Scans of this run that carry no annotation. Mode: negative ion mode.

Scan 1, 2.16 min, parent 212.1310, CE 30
(92.049,27)
(134.027,6)
(136.043,19)
(141.001,27)
(146.096,44)
(148.112,100)
(156.011,19)

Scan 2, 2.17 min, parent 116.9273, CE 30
(90.008,2)
(98.994,1)
(99.925,23)
(116.927,100)

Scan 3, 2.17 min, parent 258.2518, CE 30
(258.169,1)
(258.252,100)
(258.317,1)

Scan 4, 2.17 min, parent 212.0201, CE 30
(92.049,27)
(136.043,22)
(141.001,33)
(146.097,44)
(148.112,100)
(156.012,21)

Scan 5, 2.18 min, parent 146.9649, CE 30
(78.633,89)
(91.594,91)
(96.427,87)
(97.739,92)
(132.469,100)

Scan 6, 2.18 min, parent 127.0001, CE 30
(77.879,100)

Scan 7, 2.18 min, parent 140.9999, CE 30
(85.475,100)
(95.570,84)
(96.821,94)
(105.361,100)

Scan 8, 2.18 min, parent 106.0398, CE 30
(95.805,2)
(100.701,2)
(106.040,100)

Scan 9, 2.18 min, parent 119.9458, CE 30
(90.900,100)

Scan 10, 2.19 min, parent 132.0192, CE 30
(77.013,100)
(91.029,48)
(105.044,30)

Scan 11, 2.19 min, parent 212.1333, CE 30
(92.049,27)
(136.043,21)
(141.000,27)
(146.096,42)
(148.112,100)
(156.011,22)

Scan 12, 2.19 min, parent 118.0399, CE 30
(77.013,10)
(89.959,7)
(91.029,54)
(100.925,35)
(103.109,7)
(118.040,100)

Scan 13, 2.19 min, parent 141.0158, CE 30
(78.774,20)
(114.009,29)
(141.020,100)

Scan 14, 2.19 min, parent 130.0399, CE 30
(89.013,17)
(130.040,100)

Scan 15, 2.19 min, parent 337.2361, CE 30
(255.233,100)
(337.236,19)

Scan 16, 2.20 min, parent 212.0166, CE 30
(92.049,28)
(134.027,5)
(136.043,21)
(141.000,26)
(146.096,43)
(148.112,100)
(156.012,21)

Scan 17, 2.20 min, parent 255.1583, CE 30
(255.153,1)
(255.168,1)
(255.233,100)
(255.283,1)
(255.295,1)

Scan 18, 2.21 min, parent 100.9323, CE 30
(70.043,1)
(74.072,1)
(100.932,100)

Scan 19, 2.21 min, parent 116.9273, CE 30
(90.008,2)
(99.925,23)
(116.927,100)

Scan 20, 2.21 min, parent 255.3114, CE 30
(255.152,1)
(255.169,1)
(255.233,100)
(255.283,1)
(255.297,1)

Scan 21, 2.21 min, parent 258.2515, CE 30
(258.252,100)
(258.318,1)

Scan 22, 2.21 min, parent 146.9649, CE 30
(75.636,96)
(105.994,100)
(106.729,97)
(128.714,85)

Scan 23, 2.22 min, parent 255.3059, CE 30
(255.169,1)
(255.182,1)
(255.233,100)
(255.315,1)

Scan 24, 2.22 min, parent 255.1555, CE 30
(255.168,1)
(255.233,100)

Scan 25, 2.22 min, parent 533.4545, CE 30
(255.233,100)
(533.456,38)

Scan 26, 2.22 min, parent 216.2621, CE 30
(78.283,5)
(117.291,5)
(174.992,100)

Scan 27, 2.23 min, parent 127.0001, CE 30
(121.853,100)

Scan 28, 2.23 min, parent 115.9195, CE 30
(89.013,66)
(99.924,19)
(115.920,100)

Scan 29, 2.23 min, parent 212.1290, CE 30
(92.049,26)
(134.027,6)
(136.043,26)
(141.000,32)
(146.097,43)
(148.112,100)
(156.011,25)

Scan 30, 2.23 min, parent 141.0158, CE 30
(111.854,54)
(123.106,47)
(141.019,100)

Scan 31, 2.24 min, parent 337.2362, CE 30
(255.233,100)
(255.297,1)
(337.236,22)

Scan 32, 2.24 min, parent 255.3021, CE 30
(255.169,1)
(255.182,1)
(255.233,100)
(255.315,1)

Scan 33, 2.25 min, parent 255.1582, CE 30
(255.168,1)
(255.233,100)
(255.314,1)

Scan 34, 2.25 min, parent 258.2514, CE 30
(258.186,1)
(258.252,100)

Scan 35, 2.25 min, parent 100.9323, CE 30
(99.925,82)
(100.932,100)
(100.966,2)

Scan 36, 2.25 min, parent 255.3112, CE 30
(214.896,100)

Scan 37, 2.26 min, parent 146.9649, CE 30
(135.692,100)

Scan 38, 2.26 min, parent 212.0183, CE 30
(92.049,25)
(134.027,5)
(136.043,21)
(141.000,25)
(146.097,44)
(148.112,100)
(156.012,19)

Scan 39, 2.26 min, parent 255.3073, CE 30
(255.168,1)
(255.233,100)
(255.295,1)

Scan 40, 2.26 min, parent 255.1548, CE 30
(255.169,1)
(255.233,100)
(255.316,1)

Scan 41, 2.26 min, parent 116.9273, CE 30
(90.008,3)
(99.925,23)
(116.927,100)

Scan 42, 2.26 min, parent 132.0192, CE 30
(70.676,21)
(71.301,24)
(77.013,100)
(91.029,82)
(110.201,20)
(118.561,20)
(118.806,18)

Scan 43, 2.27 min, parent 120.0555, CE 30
(74.889,5)
(91.296,5)
(95.553,4)
(120.056,100)

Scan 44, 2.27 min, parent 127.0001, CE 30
(76.598,98)
(77.248,95)
(78.424,100)
(90.829,90)
(91.605,89)

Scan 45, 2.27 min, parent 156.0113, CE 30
(78.972,1)
(79.980,2)
(92.049,35)
(129.044,2)
(156.011,100)

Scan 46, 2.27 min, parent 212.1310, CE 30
(92.049,33)
(134.027,5)
(136.043,26)
(141.000,29)
(146.097,50)
(148.112,100)
(156.011,23)

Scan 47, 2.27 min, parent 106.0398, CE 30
(74.884,2)
(77.576,2)
(83.479,2)
(90.009,3)
(98.268,2)
(106.040,100)

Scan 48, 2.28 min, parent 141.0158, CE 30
(91.963,25)
(137.126,27)
(141.019,100)

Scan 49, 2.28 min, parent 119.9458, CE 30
(73.851,100)
(76.686,84)
(94.263,83)
(114.432,89)

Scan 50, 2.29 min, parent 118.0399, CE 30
(91.029,34)
(100.925,16)
(118.040,100)

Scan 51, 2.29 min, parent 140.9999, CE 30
(88.732,70)
(98.552,73)
(114.008,100)

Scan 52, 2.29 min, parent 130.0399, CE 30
(89.013,43)
(130.040,100)

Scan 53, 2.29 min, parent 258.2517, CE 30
(258.252,100)
(258.315,1)

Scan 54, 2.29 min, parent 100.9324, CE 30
(82.536,2)
(88.531,2)
(100.932,100)

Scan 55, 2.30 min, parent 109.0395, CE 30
(71.230,11)
(82.029,53)
(109.040,100)

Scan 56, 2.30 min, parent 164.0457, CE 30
(104.024,2)
(107.024,5)
(120.015,2)
(122.035,100)
(164.046,53)

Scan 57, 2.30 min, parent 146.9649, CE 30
(75.127,92)
(102.786,100)

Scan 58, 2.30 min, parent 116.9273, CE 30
(84.873,1)
(90.008,2)
(99.925,22)
(116.927,100)

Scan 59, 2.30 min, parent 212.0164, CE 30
(92.049,29)
(134.027,6)
(136.043,19)
(141.000,28)
(146.096,44)
(148.112,100)
(156.012,17)
(212.013,7)

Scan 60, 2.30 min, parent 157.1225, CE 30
(75.008,3)
(89.013,3)
(93.052,3)
(98.938,20)
(113.925,76)
(116.024,3)
(130.040,11)
(131.851,2)
(157.122,100)

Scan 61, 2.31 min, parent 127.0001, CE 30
(71.627,97)
(80.093,88)
(83.777,100)
(97.660,89)

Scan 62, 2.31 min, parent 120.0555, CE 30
(72.496,5)
(120.056,100)

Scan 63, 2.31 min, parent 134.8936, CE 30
(108.236,3)
(134.894,100)

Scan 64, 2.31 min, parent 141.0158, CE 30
(81.482,59)
(97.510,71)
(114.009,100)

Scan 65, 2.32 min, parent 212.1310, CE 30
(92.049,34)
(136.043,25)
(141.000,37)
(146.096,53)
(148.112,100)
(156.012,23)

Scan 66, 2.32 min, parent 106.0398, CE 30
(83.878,3)
(84.507,3)
(106.040,100)

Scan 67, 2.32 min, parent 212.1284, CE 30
(92.049,26)
(134.027,5)
(136.043,21)
(141.000,28)
(146.096,44)
(148.112,100)
(156.011,20)

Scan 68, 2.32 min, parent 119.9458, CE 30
(79.029,100)

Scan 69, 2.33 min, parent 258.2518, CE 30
(125.011,1)
(145.094,1)
(175.216,1)
(258.252,100)

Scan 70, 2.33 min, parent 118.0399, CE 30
(91.029,59)
(100.925,14)
(101.940,8)
(118.040,100)

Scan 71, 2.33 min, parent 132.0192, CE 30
(72.077,18)
(77.013,100)
(86.870,19)
(91.029,72)
(132.019,24)

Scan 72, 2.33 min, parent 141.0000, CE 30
(103.616,100)
(114.009,100)

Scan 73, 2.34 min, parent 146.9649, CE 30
(74.006,87)
(84.131,100)
(113.656,94)
(123.665,85)

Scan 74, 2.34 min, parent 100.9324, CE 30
(99.925,80)
(100.932,100)

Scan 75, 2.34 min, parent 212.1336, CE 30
(92.049,30)
(134.027,6)
(136.043,21)
(141.001,28)
(146.097,44)
(148.112,100)
(156.012,23)

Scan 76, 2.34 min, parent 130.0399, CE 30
(75.106,10)
(89.013,37)
(130.040,100)

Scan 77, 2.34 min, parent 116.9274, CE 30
(90.008,3)
(99.925,21)
(116.927,100)

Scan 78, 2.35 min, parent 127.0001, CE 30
(71.603,84)
(94.583,93)
(100.708,94)
(113.656,100)

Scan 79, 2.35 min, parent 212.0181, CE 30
(92.049,29)
(134.027,6)
(136.043,23)
(141.001,30)
(146.096,45)
(148.112,100)
(156.012,24)

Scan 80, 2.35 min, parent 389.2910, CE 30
(71.044,70)
(135.000,100)
(209.250,83)
(283.893,90)
(315.682,85)
(343.687,81)

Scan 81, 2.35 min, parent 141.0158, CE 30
(82.051,23)
(114.009,30)
(141.020,100)

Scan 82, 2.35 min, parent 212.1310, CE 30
(92.049,28)
(134.027,6)
(136.043,21)
(141.000,28)
(146.096,46)
(148.112,100)
(156.011,22)

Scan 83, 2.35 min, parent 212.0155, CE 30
(92.049,28)
(136.043,21)
(141.001,32)
(146.097,48)
(148.112,100)
(156.012,20)

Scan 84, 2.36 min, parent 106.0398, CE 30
(106.040,100)

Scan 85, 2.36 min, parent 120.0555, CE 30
(70.981,5)
(120.055,100)

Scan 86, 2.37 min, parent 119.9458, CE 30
(106.353,100)

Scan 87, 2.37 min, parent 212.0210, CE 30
(92.049,27)
(134.027,6)
(136.043,21)
(141.000,26)
(146.097,42)
(148.112,100)
(156.012,19)

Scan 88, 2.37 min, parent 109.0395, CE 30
(80.941,12)
(82.029,45)
(109.040,100)

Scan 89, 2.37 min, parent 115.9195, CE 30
(79.976,16)
(89.013,100)
(115.920,86)

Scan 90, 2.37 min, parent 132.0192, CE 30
(77.013,100)
(91.029,51)
(132.019,36)

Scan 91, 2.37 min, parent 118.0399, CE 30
(91.029,56)
(100.925,32)
(118.040,100)

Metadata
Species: Homo sapiens
Acquired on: Thermo Q Exactive HF hybrid Orbitrap
This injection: time: 6 days; treatment: fatty acid supplementation; genotype: HADHA mutant; method: reversed phase C18, negative mode; material: iPSC-derived cardiomyocytes; mass range: lowmz
Study: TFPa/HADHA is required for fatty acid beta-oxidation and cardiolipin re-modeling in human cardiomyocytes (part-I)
